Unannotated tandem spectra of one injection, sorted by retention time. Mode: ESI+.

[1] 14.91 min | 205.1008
93.094:23; 109.032:21; 121.141:31; 123.060:24; 135.095:29;
147.984:17; 164.132:19; 187.159:100; 202.123:15; 203.117:50

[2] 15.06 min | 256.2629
183.221:12; 197.003:17; 210.160:40; 211.163:13; 214.252:17;
215.134:21; 220.239:18; 228.258:34; 238.194:100; 239.190:80

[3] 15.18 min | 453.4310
226.190:33; 227.106:100; 228.184:39; 312.198:22; 321.281:20;
393.347:28; 407.324:14; 409.329:21; 435.230:95; 436.448:46

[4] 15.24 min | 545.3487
184.012:39; 184.975:17; 357.202:12; 443.010:12; 469.304:17;
485.523:17; 501.024:20; 527.317:100; 528.261:53; 536.859:12

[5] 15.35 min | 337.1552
179.114:8; 209.184:12; 278.945:8; 281.161:35; 291.363:8;
295.038:9; 301.231:21; 305.209:8; 319.295:100; 320.261:16

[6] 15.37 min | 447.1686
147.020:2; 147.116:2; 161.036:100; 175.015:3; 179.046:22;
241.062:6; 259.012:6; 335.044:64; 391.106:71; 447.168:15

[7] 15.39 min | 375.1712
263.046:27; 319.109:100; 375.171:100

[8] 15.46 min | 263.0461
109.090:6; 123.060:8; 135.142:7; 137.142:5; 149.102:9;
151.181:6; 165.142:8; 175.098:7; 189.145:6; 245.181:100

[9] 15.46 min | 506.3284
155.011:3; 319.108:3; 320.112:6; 321.114:7; 375.173:9;
376.175:62; 377.178:100; 432.236:14; 433.240:57; 489.303:15

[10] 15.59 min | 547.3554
207.948:8; 336.268:2; 425.394:2; 486.301:5; 487.330:96;
488.268:5; 505.241:26; 511.507:2; 529.283:12; 530.446:100

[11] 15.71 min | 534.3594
432.294:8; 433.270:17; 488.349:25; 489.355:100

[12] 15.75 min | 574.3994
389.391:49; 431.363:11; 447.945:11; 487.287:100; 488.396:14;
516.443:7; 527.529:7; 529.271:32; 556.438:26; 557.462:15

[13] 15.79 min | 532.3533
319.110:3; 320.111:4; 375.171:52; 376.174:100; 431.233:27;
432.237:100; 487.299:4; 488.300:45

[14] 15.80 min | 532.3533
431.325:7; 432.325:20; 487.477:16; 488.392:100

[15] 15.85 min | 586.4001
415.028:9; 431.501:15; 487.343:57; 526.361:63; 527.350:27;
528.350:7; 531.298:7; 545.348:10; 568.385:19; 569.466:100

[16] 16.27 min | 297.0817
169.080:4; 181.087:8; 205.157:4; 219.107:46; 243.230:4;
251.271:3; 261.243:5; 279.204:100; 280.225:15; 281.031:61

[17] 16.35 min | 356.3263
194.149:2; 198.236:2; 268.077:4; 272.178:3; 296.233:3;
311.347:4; 320.265:100; 321.384:8; 338.358:11; 339.315:7

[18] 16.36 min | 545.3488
104.107:36; 105.110:9; 128.954:7; 167.979:25; 184.073:100;
185.077:20; 185.990:11; 414.450:7; 485.205:36; 503.215:15

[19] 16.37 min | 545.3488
167.893:7; 184.037:7; 441.294:10; 459.296:5; 485.208:100;
486.710:2; 501.299:3; 503.492:4; 527.449:33; 528.353:7

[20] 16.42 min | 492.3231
195.074:6; 393.359:3; 407.044:5; 419.461:7; 447.352:8;
451.399:4; 473.712:3; 474.572:22; 475.383:100; 484.192:16

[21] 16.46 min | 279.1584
148.972:29; 167.052:15; 204.956:89; 233.247:14; 243.277:20;
245.240:30; 261.149:100; 262.248:25; 263.278:53; 279.154:97

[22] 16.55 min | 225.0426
105.033:20; 109.101:9; 166.957:100; 184.889:17; 184.970:6;
197.095:7; 207.080:10; 209.028:49; 209.863:5; 211.007:10

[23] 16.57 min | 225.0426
113.148:9; 123.159:14; 151.156:15; 167.113:13; 179.105:13;
189.156:17; 197.227:12; 207.180:100; 208.073:15; 209.076:46

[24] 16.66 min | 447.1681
141.059:20; 215.150:13; 259.071:13; 271.233:19; 279.081:27;
289.179:27; 335.089:100; 391.130:99; 429.443:15; 431.095:24

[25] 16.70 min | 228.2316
88.035:18; 121.081:12; 137.981:15; 168.109:13; 169.077:23;
187.065:13; 193.207:46; 210.241:100; 211.170:99; 212.127:16

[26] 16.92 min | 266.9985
123.006:13; 169.128:21; 179.173:12; 193.118:9; 207.200:9;
209.237:16; 211.033:22; 235.153:8; 249.190:100; 250.102:8

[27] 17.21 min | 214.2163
88.105:14; 114.127:18; 154.185:19; 156.116:12; 157.996:100;
159.008:11; 169.099:15; 172.064:21; 196.137:73; 197.234:45

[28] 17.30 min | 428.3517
208.906:21; 270.216:43; 318.832:100; 341.085:61; 343.139:20;
344.184:14; 359.054:16; 383.330:16; 410.262:55; 411.267:55

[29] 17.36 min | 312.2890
227.032:5; 256.172:4; 257.111:2; 267.198:3; 277.211:5;
284.326:100; 285.351:16; 294.255:16; 295.248:31

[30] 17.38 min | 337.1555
95.085:3; 97.063:3; 109.100:4; 135.081:4; 137.097:3;
149.133:3; 254.100:3; 263.233:3; 319.259:5; 337.155:100

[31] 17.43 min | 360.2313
164.099:24; 259.159:15; 274.936:33; 300.930:20; 304.202:27;
314.190:17; 318.845:18; 325.138:35; 342.176:93; 343.286:100

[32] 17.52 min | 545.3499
452.489:21; 457.455:10; 459.324:31; 485.243:49; 486.296:17;
487.245:23; 489.500:10; 527.325:40; 528.369:69; 545.354:100

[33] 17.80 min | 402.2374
283.313:35; 318.274:32; 340.265:14; 342.362:28; 343.215:24;
344.304:31; 345.251:21; 367.367:14; 385.404:100; 393.857:21

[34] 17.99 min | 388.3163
193.189:11; 269.334:22; 303.132:12; 304.056:13; 325.228:16;
329.120:12; 343.261:34; 346.240:11; 370.322:34; 371.205:100

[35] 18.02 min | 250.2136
122.042:16; 164.912:16; 174.954:17; 180.174:38; 190.110:16;
193.159:16; 208.083:22; 209.074:19; 232.152:97; 233.143:100

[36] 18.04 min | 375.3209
107.019:42; 125.014:40; 134.997:58; 142.097:25; 155.058:31;
170.162:22; 172.089:80; 188.112:100; 319.205:77; 357.334:28

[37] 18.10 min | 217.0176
133.065:40; 135.176:25; 147.151:35; 155.098:64; 157.136:38;
161.127:67; 173.071:100; 175.134:34; 189.147:31; 199.112:87

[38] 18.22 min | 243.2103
130.971:31; 145.018:44; 147.033:38; 159.050:55; 161.069:63;
173.067:100; 175.090:26; 187.074:95; 201.123:52; 215.140:53

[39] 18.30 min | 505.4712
261.206:15; 278.251:89; 363.336:18; 364.405:100; 418.232:10;
445.331:13; 447.373:16; 487.484:71; 488.332:97; 489.268:10

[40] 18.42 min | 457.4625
228.188:48; 229.197:100; 230.208:56; 439.320:3

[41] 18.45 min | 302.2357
94.078:2; 94.909:2; 115.959:2; 149.061:2; 175.151:2;
245.807:2; 267.212:3; 275.175:4; 285.221:8; 302.235:100

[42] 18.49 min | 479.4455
250.139:51; 251.162:100; 252.272:71; 273.125:12; 391.448:12;
419.436:22; 421.361:12; 443.354:14; 461.373:37; 462.451:36

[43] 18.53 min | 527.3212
149.091:6; 191.041:46; 342.377:6; 398.163:54; 454.268:44;
469.269:6; 509.282:58; 510.395:100; 511.150:5; 518.905:6

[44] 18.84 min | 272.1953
136.106:9; 208.109:13; 212.138:10; 215.120:14; 216.098:10;
216.953:12; 242.289:23; 244.208:8; 254.251:91; 255.166:100

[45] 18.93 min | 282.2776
137.136:5; 149.053:4; 163.157:4; 226.264:5; 246.284:5;
247.252:55; 248.112:4; 264.323:12; 265.279:100; 282.274:50

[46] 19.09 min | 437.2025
305.339:11; 355.340:31; 363.344:11; 377.275:38; 391.359:17;
392.327:27; 393.437:10; 401.371:24; 419.406:100; 420.400:18

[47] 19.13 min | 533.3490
392.389:43; 432.315:43; 461.337:13; 471.424:10; 473.331:10;
475.339:24; 488.327:100; 515.404:66; 516.364:21; 524.851:12

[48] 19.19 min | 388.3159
273.126:12; 292.149:6; 325.190:8; 328.251:19; 342.328:11;
343.238:16; 345.210:7; 347.178:8; 370.275:56; 371.206:100

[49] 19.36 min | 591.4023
363.174:8; 410.376:13; 436.236:14; 505.292:24; 517.382:14;
531.522:9; 533.340:100; 555.886:13; 573.465:28; 574.457:51

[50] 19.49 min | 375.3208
125.077:19; 142.000:39; 155.028:34; 171.133:20; 172.022:79;
188.123:100; 216.165:29; 217.217:34; 319.177:23; 357.280:33

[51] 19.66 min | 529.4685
277.182:12; 389.377:73; 403.237:25; 443.408:11; 445.026:20;
473.316:24; 484.503:12; 511.375:89; 512.406:69; 529.462:100

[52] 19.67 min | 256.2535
151.113:2; 219.222:6; 220.258:6; 221.207:48; 238.245:11;
239.253:100

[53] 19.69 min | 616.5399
140.143:16; 141.147:7; 461.415:5; 462.418:3; 476.401:5;
477.405:4; 502.414:4; 503.414:10; 504.415:7; 616.539:100

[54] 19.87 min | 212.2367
111.064:2; 128.079:3; 142.180:4; 152.105:2; 153.136:4;
156.056:2; 177.064:44; 194.076:6; 195.126:100; 196.099:5

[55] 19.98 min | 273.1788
121.141:2; 135.080:4; 175.112:4; 188.189:2; 189.126:6;
203.143:10; 217.158:8; 231.849:2; 273.181:100

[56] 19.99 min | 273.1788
121.028:19; 135.094:74; 149.057:29; 189.119:32; 191.239:17;
203.129:61; 217.140:100; 227.288:18; 231.168:41; 255.312:90

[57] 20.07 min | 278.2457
163.090:5; 170.190:3; 177.089:5; 182.127:3; 184.188:3;
208.207:3; 222.133:3; 243.164:38; 260.239:4; 261.197:100

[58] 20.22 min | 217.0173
110.959:11; 133.061:10; 147.119:23; 155.108:65; 157.105:63;
158.055:18; 173.059:100; 173.878:14; 175.145:15; 199.089:97

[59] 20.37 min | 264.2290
149.101:11; 151.188:10; 191.127:12; 205.199:12; 206.125:50;
207.197:19; 231.163:16; 247.178:100; 248.187:12; 249.212:46

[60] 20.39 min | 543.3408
283.325:17; 447.277:15; 458.051:14; 483.249:21; 485.352:100;
487.290:36; 508.401:12; 525.369:47; 526.412:61; 534.660:13

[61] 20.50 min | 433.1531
215.057:11; 222.958:8; 244.947:7; 271.173:13; 279.051:31;
320.991:30; 335.152:86; 377.065:100; 378.088:3; 416.365:4

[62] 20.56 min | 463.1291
375.433:9; 381.268:10; 389.303:10; 403.388:20; 405.382:18;
420.410:10; 427.522:13; 443.028:9; 445.274:100; 446.244:48

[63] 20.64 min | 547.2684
220.930:17; 462.353:14; 471.456:16; 487.212:45; 489.225:14;
491.162:100; 503.537:14; 529.506:48; 530.444:41; 538.710:11

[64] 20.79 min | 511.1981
104.107:8; 128.953:2; 184.073:20; 455.135:100; 511.198:20

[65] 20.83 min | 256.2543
151.068:2; 165.100:2; 172.212:3; 219.232:7; 220.248:4;
221.209:50; 238.260:10; 239.239:100

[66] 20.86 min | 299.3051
102.007:76; 156.875:85; 174.826:100; 192.141:86; 229.158:75

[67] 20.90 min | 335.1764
195.028:9; 215.229:8; 223.141:17; 243.197:58; 271.304:33;
277.291:12; 279.120:100; 281.152:7; 291.364:6; 317.245:51

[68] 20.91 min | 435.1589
98.984:3; 125.000:3; 184.073:3; 244.997:3; 246.001:2;
247.001:4; 323.033:2; 378.094:3; 379.096:6; 435.159:100

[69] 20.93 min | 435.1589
273.226:11; 279.153:12; 281.114:13; 323.070:32; 335.235:16;
337.159:75; 377.239:8; 378.141:36; 379.092:100; 417.474:45

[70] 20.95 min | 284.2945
81.049:3; 95.070:3; 123.105:4; 229.181:3; 240.223:10;
254.310:10; 266.226:36; 267.252:13; 269.057:3; 284.292:100

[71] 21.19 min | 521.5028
183.971:8; 242.258:15; 245.205:6; 263.162:13; 280.185:100;
461.395:4; 463.354:3; 476.449:4; 503.412:12; 504.377:28

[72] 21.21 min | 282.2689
245.200:4; 246.225:7; 247.191:36; 264.252:17; 265.222:100

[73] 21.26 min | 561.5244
245.140:4; 246.242:6; 263.177:7; 264.192:13; 265.185:7;
280.230:53; 281.205:100; 282.224:56; 504.465:5; 543.473:5

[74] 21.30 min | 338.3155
240.054:26; 253.860:47; 265.188:23; 278.179:48; 281.205:26;
282.189:26; 296.128:59; 320.220:99; 321.291:100; 336.302:29

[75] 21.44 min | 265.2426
95.039:5; 110.041:5; 138.063:4; 150.150:6; 151.077:7;
164.120:5; 165.102:6; 245.254:11; 246.295:6; 247.261:100

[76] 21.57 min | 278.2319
135.103:4; 137.062:4; 149.129:4; 177.098:4; 194.211:5;
196.216:3; 208.085:4; 222.251:4; 243.212:34; 261.245:100

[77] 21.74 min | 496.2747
104.107:36; 133.054:3; 133.086:3; 136.088:2; 184.073:100;
258.319:3; 263.723:3; 301.089:3; 364.024:5; 478.328:11

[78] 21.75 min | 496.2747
104.088:6; 184.095:29; 217.058:18; 302.298:8; 438.453:5;
440.317:4; 451.438:24; 478.394:100; 479.424:19; 487.961:11

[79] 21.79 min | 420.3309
171.042:37; 266.232:30; 267.240:4; 403.229:100

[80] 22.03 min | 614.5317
460.431:3; 475.438:100; 476.523:5; 501.495:3; 502.464:31;
503.506:8; 597.576:4

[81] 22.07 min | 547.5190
245.208:5; 263.160:12; 268.183:34; 280.173:100; 443.345:4;
529.458:3; 530.498:4

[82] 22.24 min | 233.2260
109.042:19; 121.031:43; 123.077:21; 135.040:100; 137.078:32;
149.080:98; 151.109:30; 163.078:83; 177.124:60; 191.156:26

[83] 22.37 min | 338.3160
198.253:15; 200.105:15; 226.013:15; 254.174:46; 263.265:19;
281.179:28; 296.344:44; 303.331:35; 320.307:100; 321.273:86

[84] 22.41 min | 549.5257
264.281:14; 268.326:23; 269.309:39; 280.260:59; 281.221:100;
282.231:60; 464.313:15; 531.462:29; 532.371:19; 549.522:49

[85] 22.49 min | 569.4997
302.299:26; 429.207:22; 465.386:89; 483.359:100; 484.433:24;
485.209:33; 511.402:34; 551.415:68; 552.547:86; 560.947:50

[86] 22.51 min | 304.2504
173.096:6; 174.099:9; 178.093:3; 201.127:48; 202.130:100;
219.138:3; 220.141:8; 287.237:7

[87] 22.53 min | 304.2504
149.123:3; 163.132:4; 189.103:5; 201.141:7; 202.142:17;
203.175:9; 259.315:4; 269.206:17; 286.292:10; 287.234:100

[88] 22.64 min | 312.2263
117.014:2; 128.954:8; 194.100:2; 208.033:2; 211.844:2;
219.989:2; 270.279:15; 271.164:4; 284.298:3; 312.227:100

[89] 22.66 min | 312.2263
181.089:9; 183.145:9; 249.314:11; 252.172:10; 257.307:16;
270.291:20; 277.321:18; 284.356:8; 294.331:100; 295.279:60

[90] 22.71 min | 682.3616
393.086:4; 525.179:16; 581.242:100; 582.247:4; 637.304:50;
638.309:2

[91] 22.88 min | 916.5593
337.023:3; 393.086:7; 469.116:2; 525.179:23; 581.242:100;
637.305:29

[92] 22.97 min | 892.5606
256.263:13; 393.086:7; 525.179:22; 581.242:100; 637.304:31

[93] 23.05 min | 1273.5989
469.206:2; 525.234:15; 581.307:42; 637.349:100; 638.017:4

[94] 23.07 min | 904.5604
268.263:3; 337.023:3; 393.085:7; 525.180:23; 581.242:100;
637.305:27

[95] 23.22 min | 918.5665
280.238:6; 281.263:6; 582.341:3; 583.335:3; 637.448:31;
638.419:88; 639.401:100

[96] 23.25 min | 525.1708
141.070:3; 227.047:3; 239.047:25; 283.110:3; 295.110:3;
337.024:14; 393.087:5; 413.056:9; 469.118:100; 470.121:19

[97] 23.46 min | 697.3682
283.272:12; 577.678:17; 599.596:85; 612.250:30; 637.372:100;
638.440:14; 653.036:13; 679.473:29; 680.462:29; 688.491:13

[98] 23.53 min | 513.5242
128.953:4; 154.914:2; 177.098:2; 202.895:2; 256.263:66;
257.267:100; 258.269:51; 298.030:2; 367.313:2; 446.286:2

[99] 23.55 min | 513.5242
256.285:53; 257.258:100; 258.261:52

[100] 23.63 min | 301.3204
187.165:9; 189.141:11; 217.176:14; 227.119:12; 231.204:9;
240.278:14; 245.212:24; 255.232:18; 283.356:100; 284.312:33

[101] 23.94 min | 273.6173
154.936:11; 175.109:9; 189.192:17; 201.091:17; 203.090:9;
213.217:12; 217.237:21; 255.230:92; 256.285:36; 257.190:100

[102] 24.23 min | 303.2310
148.918:52; 163.110:30; 177.024:21; 191.130:95; 203.078:33;
217.118:90; 233.163:52; 245.221:24; 247.100:25; 285.224:100

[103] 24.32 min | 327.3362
98.984:100; 123.118:11; 130.897:9; 131.129:11; 164.921:22;
174.206:9; 174.992:27; 215.140:10; 268.272:18; 301.320:9

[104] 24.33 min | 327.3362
174.966:11; 209.077:13; 251.064:100; 253.234:11; 267.262:24;
268.268:12; 282.282:12; 299.358:16; 309.334:66; 310.342:27

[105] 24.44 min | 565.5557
266.189:3; 282.240:50; 283.238:100; 284.229:51

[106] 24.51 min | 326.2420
164.922:1; 266.989:1; 267.268:1; 298.309:1; 308.293:3;
309.279:1; 326.242:100

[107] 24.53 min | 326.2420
183.110:5; 250.981:27; 255.188:5; 266.017:10; 267.092:13;
281.322:10; 291.199:8; 298.297:19; 308.218:100; 309.278:41

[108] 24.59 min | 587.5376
282.276:38; 306.320:81; 403.378:21; 447.052:80; 487.463:24;
489.465:28; 527.430:30; 531.387:24; 569.532:100; 570.493:51

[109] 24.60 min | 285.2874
151.111:2; 215.191:2; 248.276:14; 249.277:8; 250.272:39;
267.310:17; 268.280:100

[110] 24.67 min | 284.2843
214.199:2; 228.216:2; 247.267:6; 248.289:5; 249.257:51;
266.292:10; 267.274:100

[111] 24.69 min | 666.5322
327.245:8; 384.290:69; 385.230:73; 525.790:100; 526.520:7;
546.592:12; 606.578:8; 621.410:7; 648.545:30; 649.478:19

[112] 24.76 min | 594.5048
245.226:10; 257.173:8; 263.236:22; 264.181:8; 280.263:16;
282.279:32; 313.235:100; 344.192:42; 346.207:92; 362.203:10

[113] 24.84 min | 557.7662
417.289:60; 418.077:28; 483.469:29; 497.341:42; 498.441:32;
515.515:36; 539.545:83; 540.477:100; 541.482:45; 549.802:42

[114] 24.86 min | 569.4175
215.192:9; 284.268:9; 285.264:9; 288.249:100; 311.252:14;
428.701:12; 429.392:10; 509.305:23; 551.496:36; 552.426:20

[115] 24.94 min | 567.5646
266.220:2; 267.245:3; 268.214:2; 282.267:21; 283.273:70;
284.269:100; 285.267:69; 286.314:19; 507.500:2; 549.458:5

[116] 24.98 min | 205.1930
81.113:10; 95.098:16; 107.103:19; 109.082:31; 120.968:75;
123.108:33; 135.015:100; 149.045:89; 163.085:31; 177.034:13

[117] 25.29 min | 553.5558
266.222:3; 270.213:30; 271.250:56; 272.234:25; 282.233:42;
283.250:100; 284.244:57; 535.598:6; 536.588:3; 537.479:6

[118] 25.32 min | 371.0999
116.968:16; 149.045:6; 195.036:78; 266.999:58; 281.051:11;
285.009:100; 299.062:6; 310.996:5; 335.200:5; 355.070:89

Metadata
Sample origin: Homo sapiens
Instrument: LTQ Orbitrap Velos
Method: lipidomics, positive mode
Time: 7 hours
Treatment: MERS-CoV delta16 mutant infection
Material: Calu-3 2B4 cells
Study: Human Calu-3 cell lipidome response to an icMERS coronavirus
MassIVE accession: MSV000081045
